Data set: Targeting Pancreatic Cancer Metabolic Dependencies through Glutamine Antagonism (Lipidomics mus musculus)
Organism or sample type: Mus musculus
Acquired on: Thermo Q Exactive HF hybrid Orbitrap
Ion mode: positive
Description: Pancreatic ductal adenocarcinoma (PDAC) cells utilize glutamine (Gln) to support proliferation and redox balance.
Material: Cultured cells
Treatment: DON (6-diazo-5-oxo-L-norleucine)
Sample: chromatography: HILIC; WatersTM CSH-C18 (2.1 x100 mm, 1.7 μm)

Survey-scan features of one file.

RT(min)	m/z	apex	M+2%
3.76	357.300	4.2e4	-
3.76	375.311	4.2e4	-
3.79	504.306	5.9e4	-
3.79	419.256	4.4e4	-
3.79	526.288	3.3e4	-
3.79	454.329	2.0e4	-
3.79	416.051	1.8e4	-
3.79	462.362	1.5e4	-
3.79	437.324	1.4e4	-
3.81	381.299	6.2e4	-
3.81	407.400	2.2e4	-
3.81	363.289	1.8e4	-
3.81	714.537	1.3e4	-
3.83	382.310	1.5e5	-
3.83	399.308	9.2e4	-
3.83	429.298	5.1e4	-
3.83	496.421	4.7e4	-
3.83	440.364	2.5e4	-
3.85	407.316	2.8e4	-
3.85	377.326	2.7e4	-
3.85	383.329	1.5e4	-
3.88	533.885	6.9e4	-
3.88	593.942	2.9e4	-
3.88	371.326	2.0e4	-
3.88	593.906	1.4e4	-
3.90	452.394	5.4e4	-
3.92	628.196	2.6e4	27
3.96	508.376	1.4e5	-
3.96	425.324	3.7e4	-
3.96	539.384	2.4e4	-
3.96	530.358	1.7e4	-
3.99	353.266	7.9e4	-
3.99	395.256	4.1e4	-
3.99	735.575	3.9e4	-
3.99	408.368	3.6e4	-
3.99	461.286	3.5e4	-
3.99	351.251	3.3e4	-
3.99	391.342	3.2e4	-
3.99	464.260	2.9e4	-
3.99	499.231	2.6e4	-
